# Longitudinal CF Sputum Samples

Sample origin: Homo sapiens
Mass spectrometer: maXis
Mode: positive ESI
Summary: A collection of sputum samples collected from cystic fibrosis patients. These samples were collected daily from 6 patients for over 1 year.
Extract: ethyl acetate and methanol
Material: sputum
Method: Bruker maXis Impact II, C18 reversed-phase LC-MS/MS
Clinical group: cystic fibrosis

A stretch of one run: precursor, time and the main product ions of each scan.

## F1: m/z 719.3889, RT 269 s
mz,intensity
70.0601,19
110.0680,13
120.0760,35
141.0991,35
169.0957,49
187.1422,26
215.1384,24
280.1399,21
286.1767,100
287.1780,19
466.2772,27
494.2734,46
607.3585,48
608.3638,19

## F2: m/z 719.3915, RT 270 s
mz,intensity
70.0604,28
110.0674,29
120.0782,51
141.1003,34
169.0954,55
187.1435,27
189.1241,21
286.1757,100
287.1806,18
393.2256,18
466.2774,32
494.2751,56
495.2763,19
607.3548,48

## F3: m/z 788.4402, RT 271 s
mz,intensity
86.0917,11
145.0948,15
173.0893,41
215.1391,16
227.1736,10
243.1361,25
302.1354,100
303.1397,16
356.2195,9
387.2249,17
415.2192,43
416.2260,9
528.3054,12
657.3442,7

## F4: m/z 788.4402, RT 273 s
mz,intensity
86.0919,10
129.0995,8
145.0946,9
173.0913,36
215.1391,13
243.1340,25
302.1364,100
303.1343,16
314.1724,8
356.2210,8
387.2274,17
415.2213,29
416.2234,11
528.2971,9

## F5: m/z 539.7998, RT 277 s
mz,intensity
72.0760,34
84.0405,11
86.0916,42
118.0819,12
129.0989,35
136.0738,11
167.0798,14
184.1072,17
212.1027,100
280.1671,18
297.1579,50
325.1525,27
325.1873,31
453.2445,12

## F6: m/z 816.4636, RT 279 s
mz,intensity
86.0922,19
159.0908,18
269.1591,14
272.1753,100
287.1711,22
297.1589,28
300.1696,22
315.1672,35
428.2513,32
483.2345,22
501.2470,18
586.3314,13
596.3214,16
816.4596,14

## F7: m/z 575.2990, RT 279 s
mz,intensity
72.0756,9
86.0919,13
120.0782,100
129.1007,8
219.1492,48
220.1499,12
229.1561,15
230.0757,15
247.1424,7
251.1290,9
257.1454,13
271.1776,11
451.2315,12
564.3180,25

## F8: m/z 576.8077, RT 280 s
mz,intensity
72.0766,6
84.0778,6
86.0917,17
120.0780,100
121.0814,15
129.0989,5
159.0897,10
219.1487,36
230.0761,16
271.1787,7
277.1155,6
288.2011,6
343.1627,9
564.3173,16

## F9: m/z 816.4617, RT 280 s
mz,intensity
159.0883,26
272.1758,100
287.1728,28
297.1569,33
300.1686,34
315.1678,42
400.2608,17
428.2495,34
483.2320,30
501.2467,26
586.3339,26
596.3200,16
614.3322,18
816.4605,18

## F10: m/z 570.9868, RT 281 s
mz,intensity
84.0769,14
86.0922,100
110.0666,10
120.0771,16
129.0989,35
136.0741,47
137.0785,10
145.0579,13
223.1074,10
230.1477,13
258.1426,18
265.1232,8
265.1556,10
293.1159,10

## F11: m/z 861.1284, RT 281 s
mz,intensity
70.0599,40
84.0393,15
86.0921,70
112.0836,25
120.0773,73
130.0624,48
132.0786,13
136.0743,62
141.0982,29
159.0894,100
160.0917,14
191.1158,15
857.3740,9
861.1302,93

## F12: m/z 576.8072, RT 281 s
mz,intensity
70.0591,8
72.0747,12
86.0909,19
120.0777,100
121.0805,10
129.1004,9
159.0916,13
175.1188,7
217.1335,8
219.1491,33
220.1513,8
247.1448,7
417.2454,7
564.3093,12

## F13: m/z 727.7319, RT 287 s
mz,intensity
86.0922,36
120.0781,45
136.0746,20
142.1218,10
143.1151,9
173.0562,10
187.1427,100
188.1472,12
215.1375,25
230.0746,17
293.1154,12
349.1531,15
377.1509,18
389.2200,12

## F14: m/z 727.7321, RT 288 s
mz,intensity
86.0918,40
101.0675,8
120.0775,35
129.1010,10
136.0737,20
173.0549,8
187.1434,100
188.1453,16
215.1389,22
230.0782,23
293.1164,10
316.1474,9
349.1509,13
377.1463,22

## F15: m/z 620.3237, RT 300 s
mz,intensity
86.0919,31
87.0513,20
120.0766,49
207.1122,100
230.0772,24
235.1030,26
329.1450,22
331.9529,17
393.9666,22
413.9788,19
477.9915,25
540.0054,51
558.0204,33
564.3152,29

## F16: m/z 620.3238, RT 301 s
mz,intensity
120.0769,50
207.1145,34
235.1082,31
287.9465,31
415.9732,27
475.9990,37
477.9855,48
540.0055,100
558.0197,65

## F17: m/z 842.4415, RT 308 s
mz,intensity
84.0773,10
86.0908,17
120.0777,100
121.0828,9
129.0975,12
165.1007,49
242.0808,9
242.1534,9
259.1059,16
276.1327,94
277.1367,24
279.1713,10
389.2187,22
514.2202,10

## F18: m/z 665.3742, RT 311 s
mz,intensity
70.0602,11
86.0921,47
120.0773,12
129.1001,14
130.0842,8
136.0735,24
147.1115,13
169.0956,20
173.1267,100
201.1208,15
260.1982,13
331.2359,9
428.2864,20
591.3563,9

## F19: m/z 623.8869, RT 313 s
mz,intensity
110.0681,5
187.1440,5
393.9767,5
477.9919,5
540.0062,14
622.0304,100

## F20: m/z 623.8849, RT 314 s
mz,intensity
289.9420,5
475.9948,5
477.9938,5
478.9841,4
540.0029,16
558.0138,7
622.0294,100

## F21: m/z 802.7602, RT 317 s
mz,intensity
72.0754,12
86.0909,11
136.0722,34
181.0613,12
217.0808,100
245.0769,73
284.1412,9
305.1645,10
315.1252,11
344.1423,12
417.7213,20
418.2195,10
492.7381,12
551.2971,12

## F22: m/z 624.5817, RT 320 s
mz,intensity
86.0912,6
132.0938,5
393.9687,5
477.9874,10
540.0084,15
622.0298,100
623.0289,21

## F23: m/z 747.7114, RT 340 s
mz,intensity
86.0918,29
104.0490,100
120.0770,82
201.0696,52
202.0798,27
207.1136,60
230.0781,28
235.1080,39
246.0912,90
315.1122,35
333.1256,49
435.1700,27
716.9048,34
717.4073,31

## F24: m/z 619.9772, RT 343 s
mz,intensity
110.0733,32
120.0794,40
129.0995,65
455.9939,36
475.9966,48
477.9911,91
540.0132,100
541.0099,33

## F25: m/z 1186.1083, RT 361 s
mz,intensity
86.0944,7
159.0882,9
173.0929,7
213.0880,29
237.1333,12
284.1236,42
286.1786,12
350.2211,8
383.2006,7
385.1788,7
401.2042,100
402.2090,27
502.2496,20
503.2546,9

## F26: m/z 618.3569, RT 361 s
mz,intensity
86.0929,100
87.0963,30
120.0780,56
123.0379,32
227.1751,35
231.1723,56
234.1226,59
258.1107,29
390.1778,61
405.1819,40
519.2201,44
520.2113,34
540.0082,49
558.0173,28

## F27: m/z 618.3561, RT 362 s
mz,intensity
86.0927,100
101.0680,30
110.0692,28
115.0718,29
120.0773,46
123.0424,24
181.0816,27
185.1651,29
258.1137,35
405.1857,31
477.9877,46
540.0079,78
558.0143,30

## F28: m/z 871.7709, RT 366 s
mz,intensity
86.0922,36
104.0492,21
110.0670,15
120.0770,16
127.0844,33
143.1163,33
175.0904,40
203.0826,49
260.1068,100
261.1111,20
345.1978,50
373.1898,30
716.9014,27
717.3995,21

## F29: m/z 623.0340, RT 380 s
mz,intensity
123.0410,19
371.9709,18
381.1925,17
393.9743,17
413.9736,19
477.9858,21
540.0032,100
558.0210,21
623.0308,75

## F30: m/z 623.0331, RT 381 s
mz,intensity
267.1155,24
331.9556,25
475.9944,44
477.9935,23
540.0075,100
558.0219,33
623.0330,97

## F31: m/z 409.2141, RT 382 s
mz,intensity
164.1050,6
172.0382,100
173.0417,14
190.0504,29
281.0945,6
335.1420,17
353.1524,15

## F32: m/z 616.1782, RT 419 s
mz,intensity
123.0353,5
129.1006,5
209.0810,4
237.0813,4
295.1157,7
498.1441,4
555.1781,5
557.1620,43
558.1713,19
614.1848,7
616.1775,100

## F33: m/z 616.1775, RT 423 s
mz,intensity
123.0404,3
137.0586,2
237.1109,2
329.1534,2
498.1507,2
543.1415,2
555.1689,5
557.1657,49
558.1630,17
559.1662,4
614.1822,6
616.1776,100

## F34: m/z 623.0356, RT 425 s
mz,intensity
123.0372,18
123.0764,18
265.1058,18
289.9425,28
307.1332,26
349.1632,22
393.9852,30
413.9781,21
455.9949,25
475.9875,21
477.9944,36
540.0076,100
558.0134,30
623.0289,60

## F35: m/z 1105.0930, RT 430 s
mz,intensity
86.0925,81
136.0734,40
243.1117,46
243.1310,45
249.1575,46
277.1541,66
314.1479,48
348.1940,68
403.1962,39
419.2304,100
516.2766,39
518.2990,92
669.3613,45
760.4279,41

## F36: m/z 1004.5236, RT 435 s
mz,intensity
84.0396,16
101.0667,67
120.0785,16
129.1014,18
136.0737,86
187.1426,100
215.1375,56
267.1182,27
283.1302,55
284.1233,48
343.1990,30
419.1974,17
447.1911,35
560.2726,21

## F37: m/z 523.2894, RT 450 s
mz,intensity
86.0918,9
104.1034,32
124.9974,8
184.0716,100
185.0754,9
339.2932,4
481.2298,11
482.2357,5
520.3367,7

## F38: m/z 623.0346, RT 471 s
mz,intensity
121.0589,44
123.0370,81
165.0524,39
197.0805,37
263.1267,29
281.1071,30
331.9476,30
369.1500,40
413.9779,54
475.9970,53
477.9904,52
540.0043,93
558.0115,42
623.0348,100

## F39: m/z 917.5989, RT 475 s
mz,intensity
266.2838,32
308.2936,10
339.2897,100
340.2926,32
420.2878,12
438.3003,42
439.3034,15
462.2983,12
480.3104,41
482.2686,10
482.3612,23
565.9657,8
677.9760,17
789.9793,13

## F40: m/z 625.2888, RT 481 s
mz,intensity
123.0380,10
179.0693,6
197.0741,6
265.1435,6
323.1130,7
323.1507,5
351.1748,6
377.2649,5
455.9949,5
477.9874,6
540.0071,17
558.0169,7
622.0308,100
623.0338,17

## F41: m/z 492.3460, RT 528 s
mz,intensity
95.0820,8
97.0598,8
98.9801,8
109.0983,10
151.0706,6
155.0089,10
193.0818,6
279.1279,7
320.3331,100
321.3360,27
338.3430,23
339.3489,8
418.3065,15
492.3484,9

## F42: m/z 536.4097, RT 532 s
mz,intensity
86.0920,21
97.0594,6
104.1035,100
105.1058,8
123.0404,15
124.9961,27
137.0568,5
184.0724,95
195.0038,15
225.0724,5
293.1425,7
341.3072,8
534.3939,8
536.4083,34

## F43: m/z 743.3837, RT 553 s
mz,intensity
95.0817,5
123.0382,17
137.0533,10
179.0705,5
184.0726,100
237.1116,9
253.1061,8
255.1220,12
309.1698,6
605.5547,8

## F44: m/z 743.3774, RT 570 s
mz,intensity
123.0384,21
137.0533,13
177.0923,7
181.0827,11
184.0731,100
185.0725,6
197.0787,8
209.0773,8
237.1133,11
255.1247,6
295.1559,6
339.1964,6
367.2024,7
605.5382,14

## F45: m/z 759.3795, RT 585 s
mz,intensity
123.0387,15
137.0537,10
153.0518,6
181.0851,10
184.0720,100
195.0975,11
197.0847,6
209.0774,9
237.1060,7
251.0914,6
253.1016,5
255.1173,6
381.1855,5
403.3227,7

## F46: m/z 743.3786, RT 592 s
mz,intensity
123.0379,8
137.0557,11
181.0808,8
184.0720,100
185.0808,5
193.0809,4
197.0784,8
237.1122,9
253.1027,4
269.1371,5
293.1406,4
295.1566,5
385.1913,5
605.5499,14

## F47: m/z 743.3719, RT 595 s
mz,intensity
123.0377,11
137.0543,8
181.0828,6
184.0725,100
185.0761,5
193.0806,5
197.0795,5
209.0743,4
211.0916,5
251.1292,4
294.1416,5
385.1830,5
605.5529,22
606.5569,7

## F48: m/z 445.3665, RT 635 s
mz,intensity
121.0627,5
121.1009,4
123.0366,8
123.0756,4
181.0818,4
183.0647,4
237.1506,4
255.1187,4
313.1644,4
443.3522,7
445.3676,100

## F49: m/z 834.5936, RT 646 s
mz,intensity
123.0390,11
184.0722,31
224.2419,9
236.2372,100
237.2416,20
252.2687,9
254.2460,20
264.2701,93
265.2743,20
282.2770,13
474.4665,12
492.4809,42
493.4807,13
816.5833,7

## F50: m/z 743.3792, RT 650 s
mz,intensity
123.0387,13
137.0569,4
184.0727,100
209.0783,5
269.1315,4
605.5480,17

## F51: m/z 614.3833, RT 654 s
mz,intensity
123.0383,13
126.0524,8
137.0554,6
138.0529,67
139.0562,7
144.0624,6
168.0660,15
204.0878,9
252.2702,7
264.2686,100
265.2732,16
282.2782,6
520.5106,8
521.5117,6

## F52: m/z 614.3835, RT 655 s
mz,intensity
96.0405,6
123.0394,6
126.0537,10
138.0527,69
144.0620,11
168.0648,23
181.0822,7
186.0765,11
204.0865,9
252.2684,14
264.2699,100
265.2719,19
282.2802,16
520.5074,9

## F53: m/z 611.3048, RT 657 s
mz,intensity
123.0392,10
137.0546,7
138.0527,68
144.0632,7
168.0659,12
181.0829,11
186.0769,7
204.0838,6
209.0792,8
264.2687,100
265.2733,14
282.2803,17
309.1371,7
520.5128,14

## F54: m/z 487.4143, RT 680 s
mz,intensity
123.0374,15
125.0143,4
165.0535,4
165.0891,5
179.1025,5
181.0862,6
193.0851,7
195.1012,5
209.0763,6
255.1199,5
267.1213,8
295.1511,5
485.3951,15
487.4142,100

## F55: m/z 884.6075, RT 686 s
mz,intensity
123.0379,3
137.0567,2
181.0811,1
183.0591,1
184.0718,16
185.0754,1
195.0965,1
221.1136,1
264.2699,1
271.1178,1
283.0154,2
407.2038,2
722.5565,2
884.6063,100

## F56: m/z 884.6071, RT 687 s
mz,intensity
123.0388,1
181.0823,1
184.0716,8
185.0745,1
237.1134,1
255.1215,1
283.0223,1
309.1629,1
361.2764,1
365.1049,1
471.2267,1
722.5572,1
723.5587,1
884.6068,100

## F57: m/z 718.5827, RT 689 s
mz,intensity
123.0384,10
179.0680,4
184.0721,100
185.0744,7
256.2653,6
264.2674,11
282.2787,16
300.2922,15
318.3010,10
520.5102,5
538.5219,37
539.5286,11
556.5287,12
557.5449,4

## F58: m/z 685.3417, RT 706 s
mz,intensity
123.0398,30
137.0562,8
181.0834,13
184.0724,100
195.0995,7
197.0774,9
209.0768,11
223.0994,6
237.1085,7
251.1218,6
295.1475,7
309.1726,7
367.1721,11
385.1894,7

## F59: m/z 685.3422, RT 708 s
mz,intensity
121.0595,8
123.0380,17
137.0543,11
183.0621,15
184.0729,100
193.0828,8
209.0772,11
255.1201,11
325.1640,13
329.1572,8
341.1619,11
351.1776,8
369.1909,14
381.1921,8

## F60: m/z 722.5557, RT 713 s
mz,intensity
123.0369,5
137.0531,3
181.0781,3
184.0724,49
185.0735,3
193.0809,3
223.0947,2
237.1091,3
251.1245,3
266.2855,2
357.1514,2
361.2736,9
364.2617,2
722.5559,100

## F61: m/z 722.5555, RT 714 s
mz,intensity
123.0395,5
181.0798,4
184.0726,70
185.0739,3
193.0840,3
223.0954,3
237.1077,3
311.1470,3
361.2766,16
364.2618,4
369.1925,3
722.5565,100

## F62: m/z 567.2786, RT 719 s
mz,intensity
121.0593,12
123.0390,23
181.0800,9
193.0830,12
209.0772,11
279.1228,12
282.2795,91
283.2808,16
299.3058,14
309.3245,15
310.3106,100
311.3147,18
325.1644,10
327.3383,12

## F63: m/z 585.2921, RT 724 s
mz,intensity
123.0376,100
137.0539,63
181.0810,46
193.0785,35
195.0975,40
209.0798,42
221.1138,35
223.0961,35
237.1086,29
253.1029,32
255.1194,37
267.1203,52
279.1184,30
325.1622,50

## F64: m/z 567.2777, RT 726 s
mz,intensity
123.0378,50
137.0549,21
181.0838,14
193.0813,15
209.0777,19
237.1093,17
265.1053,19
267.1186,15
279.1206,14
282.2807,98
283.2851,18
310.3113,100
311.3165,27
327.3378,14

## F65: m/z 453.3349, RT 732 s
mz,intensity
121.0599,9
123.0387,17
181.0823,14
187.0359,100
188.0384,10
193.0844,13
207.1009,7
209.0779,14
223.0929,10
307.1505,7
325.1588,7
451.2403,8
451.2799,7
453.3341,11

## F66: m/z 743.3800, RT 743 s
mz,intensity
123.0395,38
137.0546,20
181.0838,27
183.0594,15
184.0720,100
197.0803,14
223.0956,14
255.1221,35
267.1208,14
341.1631,15
363.1808,14
381.1888,14
385.1852,16
605.5483,20

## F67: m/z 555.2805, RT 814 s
mz,intensity
123.0386,100
137.0549,33
179.0680,30
181.0832,84
193.0840,30
195.0983,45
197.0792,34
223.0952,29
237.1095,39
253.1072,42
255.1232,32
295.1546,42
309.1698,29
313.1577,31

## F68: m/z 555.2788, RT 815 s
mz,intensity
121.0590,19
123.0394,100
137.0536,31
179.0995,19
181.0802,34
193.0792,19
195.0667,19
195.0992,22
209.0812,22
221.1190,21
223.0952,23
237.1068,63
251.1268,37
293.1366,22

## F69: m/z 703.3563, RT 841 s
mz,intensity
123.0389,21
137.0564,15
179.0683,10
181.0860,14
183.0620,9
184.0744,100
193.0852,8
195.1011,14
209.0803,10
255.1225,15
325.1617,8
329.1606,11
385.1887,11
399.2077,7

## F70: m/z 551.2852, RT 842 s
mz,intensity
123.0386,100
137.0580,68
181.0828,56
193.0868,96
211.0962,47
235.1301,56
251.0944,50
251.1294,48
255.1224,53
263.1279,56
279.1228,48
279.1566,47
309.1372,48
309.1717,46
